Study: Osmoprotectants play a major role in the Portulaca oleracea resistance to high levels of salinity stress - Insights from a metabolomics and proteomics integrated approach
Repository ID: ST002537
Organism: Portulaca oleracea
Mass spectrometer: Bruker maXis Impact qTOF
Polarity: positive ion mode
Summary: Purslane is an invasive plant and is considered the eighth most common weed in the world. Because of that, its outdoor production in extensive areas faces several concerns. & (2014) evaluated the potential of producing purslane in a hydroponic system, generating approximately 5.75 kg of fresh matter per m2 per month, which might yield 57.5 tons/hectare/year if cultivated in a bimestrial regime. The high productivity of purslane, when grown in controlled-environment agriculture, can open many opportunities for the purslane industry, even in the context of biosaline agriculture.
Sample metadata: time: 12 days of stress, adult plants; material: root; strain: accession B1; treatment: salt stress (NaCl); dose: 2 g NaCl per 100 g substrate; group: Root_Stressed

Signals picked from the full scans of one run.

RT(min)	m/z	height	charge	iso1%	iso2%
16.88	102.1	2.5e4	-	-	-
16.89	325.3	3.7e3	-	-	-
16.89	256.3	3.3e3	-	-	-
16.89	446.9	3.1e3	-	-	-
16.89	669.4	3.3e3	-	-	-
16.90	378.9	3.5e3	-	-	-
16.90	242.9	1.3e4	-	-	-
16.90	124.0	1.1e4	-	-	-
16.90	174.9	3.6e3	-	-	-
16.91	462.9	2.9e3	-	-	-
16.92	394.9	4.2e3	-	-	-
16.93	258.9	1.3e4	-	-	-
16.93	619.4	2.8e3	-	-	-
16.94	326.9	2.6e3	-	-	-
16.94	194.1	8.2e3	-	-	-
16.94	608.9	3.9e3	1	38	-
16.94	557.1	3.3e3	-	-	-
16.95	485.3	2.9e3	-	-	-
16.95	410.8	3.8e3	-	-	-
16.95	478.8	3.0e3	-	-	-
16.96	274.9	1.0e4	-	-	-
16.96	190.9	5.4e3	-	-	-
16.96	276.9	2.7e3	-	-	-
16.97	122.9	1.5e4	-	-	-
16.97	368.4	3.2e3	-	-	-
16.97	667.0	3.2e3	-	-	-
16.97	290.8	2.7e3	-	-	-
16.97	264.9	3.0e3	-	-	-
16.97	112.9	3.0e3	-	-	-
16.99	178.1	1.4e4	1	14	-
16.99	606.4	4.3e3	-	-	-
16.99	385.3	4.3e3	-	-	-
16.99	665.0	3.0e3	-	-	-
16.99	391.3	2.7e3	-	-	-
16.99	369.3	4.3e3	-	-	-
16.99	147.0	2.9e3	-	-	-
17.01	387.1	5.9e3	1	30	30
17.01	262.1	4.6e3	-	-	-
17.01	664.5	3.1e3	-	-	-
17.01	403.1	4.6e3	-	-	-
